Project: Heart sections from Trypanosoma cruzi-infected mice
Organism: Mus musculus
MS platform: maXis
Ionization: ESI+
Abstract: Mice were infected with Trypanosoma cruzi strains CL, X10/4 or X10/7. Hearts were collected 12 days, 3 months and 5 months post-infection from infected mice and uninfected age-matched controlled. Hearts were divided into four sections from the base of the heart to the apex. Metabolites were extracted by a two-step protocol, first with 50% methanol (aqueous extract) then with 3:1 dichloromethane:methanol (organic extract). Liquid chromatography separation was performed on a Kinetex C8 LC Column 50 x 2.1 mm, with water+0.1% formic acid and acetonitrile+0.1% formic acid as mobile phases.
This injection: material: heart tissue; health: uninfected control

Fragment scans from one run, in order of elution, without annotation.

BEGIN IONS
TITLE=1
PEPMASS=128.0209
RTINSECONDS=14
86.994 88
87.994 7
96.990 16
100.025 13
105.005 100
106.005 9
118.038 41
123.015 94
124.016 15
128.020 11
END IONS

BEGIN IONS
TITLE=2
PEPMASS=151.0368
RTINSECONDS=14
82.015 25
86.995 77
100.027 48
105.005 100
110.009 17
118.037 44
123.016 69
124.015 8
128.022 45
146.032 24
END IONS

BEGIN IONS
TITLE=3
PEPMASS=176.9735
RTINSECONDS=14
86.995 66
87.994 39
88.990 40
105.005 77
105.022 31
107.003 78
123.019 99
130.020 38
131.021 38
149.031 100
END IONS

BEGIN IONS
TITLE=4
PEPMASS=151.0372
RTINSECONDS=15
82.015 14
86.995 50
100.026 29
105.006 100
106.007 14
110.009 16
118.038 28
123.014 70
128.019 28
146.032 19
END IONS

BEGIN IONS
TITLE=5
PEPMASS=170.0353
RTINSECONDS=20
83.063 45
138.033 40
147.028 23
151.947 43
152.028 20
152.047 24
160.045 32
170.035 100
END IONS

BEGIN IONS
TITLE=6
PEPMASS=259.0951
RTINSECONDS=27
78.036 5
80.051 19
96.047 7
110.036 4
123.057 100
124.060 6
137.047 48
END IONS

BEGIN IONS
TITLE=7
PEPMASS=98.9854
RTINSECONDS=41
80.975 19
98.984 100
END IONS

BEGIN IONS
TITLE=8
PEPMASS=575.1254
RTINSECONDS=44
88.027 10
110.040 11
127.040 10
132.074 10
137.046 53
175.002 38
184.075 11
208.975 11
240.132 12
307.044 100
END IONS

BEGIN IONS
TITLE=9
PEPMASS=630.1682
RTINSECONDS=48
97.030 8
136.063 100
137.049 14
138.047 6
208.975 10
226.942 8
226.988 5
228.940 5
245.045 5
362.086 13
END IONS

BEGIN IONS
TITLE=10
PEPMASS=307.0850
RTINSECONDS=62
84.046 100
114.004 19
120.081 32
130.048 17
131.048 17
136.062 18
140.015 20
153.044 17
162.029 25
231.050 16
END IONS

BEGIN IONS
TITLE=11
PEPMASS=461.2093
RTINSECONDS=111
121.053 8
126.054 10
128.012 14
136.062 14
164.024 9
182.031 8
189.074 8
224.094 11
235.081 10
242.100 100
END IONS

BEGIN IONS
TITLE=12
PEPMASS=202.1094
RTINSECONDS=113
91.055 18
117.070 14
118.069 100
132.081 34
142.065 30
143.075 42
144.083 26
146.066 32
170.062 26
188.072 16
END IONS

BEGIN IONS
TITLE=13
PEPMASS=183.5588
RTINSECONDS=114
83.084 17
90.947 52
95.046 14
97.971 51
102.028 18
113.967 36
118.943 17
124.077 24
131.976 100
136.954 23
END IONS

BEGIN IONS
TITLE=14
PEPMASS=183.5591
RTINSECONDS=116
90.949 40
97.972 100
98.978 24
113.966 36
115.970 16
118.944 27
128.967 20
131.975 40
136.956 28
159.968 30
END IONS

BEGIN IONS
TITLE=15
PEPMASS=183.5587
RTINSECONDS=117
90.950 75
91.055 26
97.967 46
108.957 29
113.965 79
121.002 18
131.975 100
136.956 26
154.959 23
160.006 16
END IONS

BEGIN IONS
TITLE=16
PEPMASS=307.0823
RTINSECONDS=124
84.045 57
122.012 11
129.998 11
135.030 39
136.063 100
139.040 15
152.056 68
153.047 19
185.091 11
245.057 22
END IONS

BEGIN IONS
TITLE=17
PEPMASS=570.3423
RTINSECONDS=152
86.098 54
104.110 49
117.076 6
125.002 28
128.070 6
129.103 6
184.074 100
235.116 6
258.112 8
452.246 9
END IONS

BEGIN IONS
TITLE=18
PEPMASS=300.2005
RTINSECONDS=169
79.055 100
81.069 16
91.053 22
93.071 39
95.050 12
105.045 22
119.076 15
141.076 12
163.147 30
204.173 18
END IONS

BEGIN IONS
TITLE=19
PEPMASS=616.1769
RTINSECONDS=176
86.098 8
184.074 10
483.126 17
496.153 9
497.143 35
498.149 100
499.152 33
557.163 82
558.167 25
616.177 55
END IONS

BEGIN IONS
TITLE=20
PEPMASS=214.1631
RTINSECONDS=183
77.008 26
79.022 100
79.054 18
81.003 15
81.071 18
91.054 13
93.075 13
95.024 12
117.076 17
131.088 22
END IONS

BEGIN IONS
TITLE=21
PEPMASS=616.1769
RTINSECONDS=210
483.128 16
496.154 8
497.144 41
498.149 100
499.153 34
557.163 70
558.168 22
559.171 6
614.179 5
616.176 53
END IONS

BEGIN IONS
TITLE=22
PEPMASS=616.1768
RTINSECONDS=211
482.120 7
483.124 13
484.134 6
496.155 9
497.143 39
498.150 100
499.153 32
557.164 63
558.165 28
616.177 51
END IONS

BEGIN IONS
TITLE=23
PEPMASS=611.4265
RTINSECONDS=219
184.075 15
317.209 92
318.213 15
483.124 20
496.149 15
497.144 38
498.150 100
499.156 14
557.164 66
558.172 14
END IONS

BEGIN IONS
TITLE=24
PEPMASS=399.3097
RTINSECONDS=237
91.056 9
116.986 8
123.116 9
142.050 8
142.984 14
184.082 11
184.129 8
215.044 8
245.000 9
399.310 100
END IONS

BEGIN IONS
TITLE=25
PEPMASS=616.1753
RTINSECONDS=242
483.129 15
484.133 7
496.157 6
497.141 33
498.150 100
499.155 28
500.151 5
557.165 65
558.167 20
616.177 42
END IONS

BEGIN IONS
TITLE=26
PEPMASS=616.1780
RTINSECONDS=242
184.072 6
483.122 13
484.139 8
496.150 6
497.143 44
498.151 100
499.154 34
557.165 63
558.169 20
616.177 53
END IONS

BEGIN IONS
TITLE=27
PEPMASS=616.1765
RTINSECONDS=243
483.129 18
496.146 8
497.143 33
498.149 100
499.154 35
500.158 8
555.164 8
557.165 61
558.167 26
616.175 47
END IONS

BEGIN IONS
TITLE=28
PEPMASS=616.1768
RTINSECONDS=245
483.126 13
495.155 5
497.141 42
498.148 100
499.150 36
500.154 5
555.172 7
557.164 68
558.164 21
616.175 57
END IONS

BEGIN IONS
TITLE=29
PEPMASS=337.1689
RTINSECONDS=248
116.985 50
131.001 100
140.986 88
142.982 44
143.001 63
149.010 38
156.986 33
157.016 32
169.014 39
175.997 38
END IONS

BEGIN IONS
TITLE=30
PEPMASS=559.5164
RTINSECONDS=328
81.071 6
95.074 4
107.051 4
143.088 4
184.076 4
193.090 3
215.123 3
262.247 11
332.219 3
559.521 100
END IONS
